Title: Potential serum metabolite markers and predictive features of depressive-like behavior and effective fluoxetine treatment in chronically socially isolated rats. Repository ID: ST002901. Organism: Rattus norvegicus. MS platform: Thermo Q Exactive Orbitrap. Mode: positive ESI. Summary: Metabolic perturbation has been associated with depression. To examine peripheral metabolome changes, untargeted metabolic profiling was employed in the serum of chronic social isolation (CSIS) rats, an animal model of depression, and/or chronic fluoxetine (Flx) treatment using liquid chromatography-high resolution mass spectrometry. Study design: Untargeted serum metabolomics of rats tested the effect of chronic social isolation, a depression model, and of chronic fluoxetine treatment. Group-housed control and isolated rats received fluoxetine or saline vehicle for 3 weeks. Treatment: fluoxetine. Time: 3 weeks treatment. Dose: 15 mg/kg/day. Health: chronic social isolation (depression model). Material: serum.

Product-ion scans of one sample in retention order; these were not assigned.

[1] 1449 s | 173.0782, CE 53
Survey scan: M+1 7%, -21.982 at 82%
52.639	56
53.247	49
53.683	50
54.784	53
58.486	48
80.241	53
86.097	100
88.820	63
112.234	63

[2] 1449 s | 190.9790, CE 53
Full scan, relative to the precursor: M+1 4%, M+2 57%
58.841	100
59.583	86

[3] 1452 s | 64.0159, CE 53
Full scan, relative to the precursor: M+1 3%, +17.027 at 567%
53.489	96
54.254	100

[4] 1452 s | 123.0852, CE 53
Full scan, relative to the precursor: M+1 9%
80.050	100
81.053	30
96.045	88
97.078	44

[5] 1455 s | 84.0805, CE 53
56.050	42
84.081	100

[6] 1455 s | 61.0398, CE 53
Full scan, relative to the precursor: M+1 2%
60.484	2
61.040	100
61.085	3

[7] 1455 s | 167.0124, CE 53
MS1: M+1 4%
84.960	100
124.125	84
126.020	92
134.974	84

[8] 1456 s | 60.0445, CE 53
60.045	22
60.056	100
60.081	28

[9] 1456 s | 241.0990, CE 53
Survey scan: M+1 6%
53.053	18
127.012	100
128.016	68
201.098	19
241.099	23

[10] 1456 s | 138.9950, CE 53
51.136	83
57.454	100
61.390	97
73.325	94
94.939	94

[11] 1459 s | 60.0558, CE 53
60.045	22
60.056	100
60.081	27

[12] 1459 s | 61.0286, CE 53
56.755	80
57.535	82
57.790	100

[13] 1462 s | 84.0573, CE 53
56.050	100
56.927	31

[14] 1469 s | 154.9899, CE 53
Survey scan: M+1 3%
72.937	100
91.950	78
114.091	100
138.116	85

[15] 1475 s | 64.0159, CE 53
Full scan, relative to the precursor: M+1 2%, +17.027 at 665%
51.452	70
54.554	64
57.811	61
60.442	79
64.019	100

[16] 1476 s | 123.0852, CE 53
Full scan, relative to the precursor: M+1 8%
53.039	31
80.050	55
86.021	33
96.045	100
96.073	32

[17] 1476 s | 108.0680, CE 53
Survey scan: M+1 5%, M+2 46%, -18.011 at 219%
51.873	96
52.404	82
53.040	85
92.670	100

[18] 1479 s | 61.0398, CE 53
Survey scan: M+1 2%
52.065	1
53.931	1
56.551	1
58.471	2
61.040	100

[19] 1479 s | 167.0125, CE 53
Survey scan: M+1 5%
84.960	77
126.019	100
146.967	57

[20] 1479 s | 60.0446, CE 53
60.045	23
60.056	100
60.081	34

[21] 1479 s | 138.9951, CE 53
58.134	83
76.390	99
117.697	100

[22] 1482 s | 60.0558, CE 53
60.045	24
60.056	100
60.081	34

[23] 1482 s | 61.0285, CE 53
59.309	100

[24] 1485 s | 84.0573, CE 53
56.050	100
66.977	49

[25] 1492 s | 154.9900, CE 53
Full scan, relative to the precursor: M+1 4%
56.899	64
60.482	66
62.698	76
65.266	74
66.337	71
76.132	70
85.460	73
92.202	92
111.092	100
151.437	84

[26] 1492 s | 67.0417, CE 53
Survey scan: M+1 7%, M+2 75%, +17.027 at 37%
51.969	89
52.328	86
60.450	100

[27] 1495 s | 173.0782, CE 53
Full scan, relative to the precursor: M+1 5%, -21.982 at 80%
86.097	100
125.966	49
132.127	50
173.080	68

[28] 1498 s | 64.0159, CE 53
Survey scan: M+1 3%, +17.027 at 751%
51.763	100

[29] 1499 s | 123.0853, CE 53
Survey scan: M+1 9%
78.462	36
80.050	94
84.349	35
94.504	36
96.045	100
97.078	43

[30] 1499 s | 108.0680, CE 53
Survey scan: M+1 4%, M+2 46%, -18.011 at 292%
51.325	80
55.784	81
62.580	84
66.296	85
68.349	89
79.925	100

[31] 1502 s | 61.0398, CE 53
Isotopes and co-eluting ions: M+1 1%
50.804	2
51.137	2
54.707	2
55.787	2
55.869	2
59.132	2
61.040	100

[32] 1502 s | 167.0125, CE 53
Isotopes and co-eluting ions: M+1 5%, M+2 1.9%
50.160	95
74.546	89
147.554	100

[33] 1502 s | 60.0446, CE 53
60.045	27
60.056	100
60.081	36

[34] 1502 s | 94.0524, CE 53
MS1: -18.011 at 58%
50.193	76
51.926	73
54.034	100
60.352	75
60.723	92

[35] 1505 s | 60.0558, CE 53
60.045	25
60.056	100
60.081	34

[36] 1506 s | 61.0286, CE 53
51.099	88
52.714	100

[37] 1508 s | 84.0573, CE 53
56.050	100
73.050	37

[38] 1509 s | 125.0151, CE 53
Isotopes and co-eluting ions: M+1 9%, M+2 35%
89.039	77
125.016	100

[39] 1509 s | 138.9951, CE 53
54.030	80
92.795	100
127.669	99

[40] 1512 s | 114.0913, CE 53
95.886	23
114.092	100

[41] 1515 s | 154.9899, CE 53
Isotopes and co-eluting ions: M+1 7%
50.377	67
67.671	70
72.938	100
83.909	81
118.355	70

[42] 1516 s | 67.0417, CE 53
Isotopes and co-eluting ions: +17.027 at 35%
55.056	98
61.573	100

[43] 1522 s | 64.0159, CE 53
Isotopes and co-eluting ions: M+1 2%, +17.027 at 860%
50.721	78
51.363	100
51.496	79
53.073	72
54.330	75
54.352	76
55.953	87
56.143	72
56.177	78
59.796	74
60.481	76
60.713	74
62.205	82
64.019	85

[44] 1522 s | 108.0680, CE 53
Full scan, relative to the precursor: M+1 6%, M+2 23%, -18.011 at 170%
59.018	89
73.915	100
84.104	98

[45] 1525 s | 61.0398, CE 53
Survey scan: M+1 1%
50.148	2
57.412	2
57.472	2
61.040	100

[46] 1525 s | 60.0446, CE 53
60.045	26
60.056	100
60.081	32

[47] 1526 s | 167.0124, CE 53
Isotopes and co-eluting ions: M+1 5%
53.985	75
57.845	71
60.564	95
66.113	77
66.853	92
75.122	86
80.460	87
116.914	97
145.926	100
152.507	85

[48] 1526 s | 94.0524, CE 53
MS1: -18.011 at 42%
52.019	98
54.034	100
56.990	76
63.033	78

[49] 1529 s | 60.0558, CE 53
60.045	25
60.056	100
60.081	29

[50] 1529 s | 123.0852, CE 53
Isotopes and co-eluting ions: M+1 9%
73.048	27
80.050	100
81.053	36
96.045	88

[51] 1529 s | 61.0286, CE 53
56.808	100
57.837	83

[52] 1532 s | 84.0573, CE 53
56.050	100

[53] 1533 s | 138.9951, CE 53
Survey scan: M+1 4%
66.517	75
67.307	75
70.034	85
86.199	94
88.609	92
99.251	100

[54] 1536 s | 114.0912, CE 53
91.949	14
114.092	100

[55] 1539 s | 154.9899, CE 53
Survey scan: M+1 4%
51.002	53
51.227	47
62.304	62
69.498	58
72.938	100
106.983	67

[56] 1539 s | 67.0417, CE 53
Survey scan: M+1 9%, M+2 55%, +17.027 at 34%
51.855	100
53.053	85
55.679	96

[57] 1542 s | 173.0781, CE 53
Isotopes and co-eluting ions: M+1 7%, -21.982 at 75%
67.222	40
86.096	100
92.809	51
101.289	46
124.483	54
173.079	76

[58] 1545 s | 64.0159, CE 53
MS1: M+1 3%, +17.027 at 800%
50.178	90
54.706	92
64.019	100

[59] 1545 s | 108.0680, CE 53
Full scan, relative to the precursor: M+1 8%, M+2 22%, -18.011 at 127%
50.389	88
54.171	79
59.475	90
60.535	76
63.455	93
81.864	100
88.576	90
88.673	89
96.774	91
99.699	93

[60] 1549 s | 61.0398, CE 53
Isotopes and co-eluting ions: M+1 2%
61.040	100
61.084	2
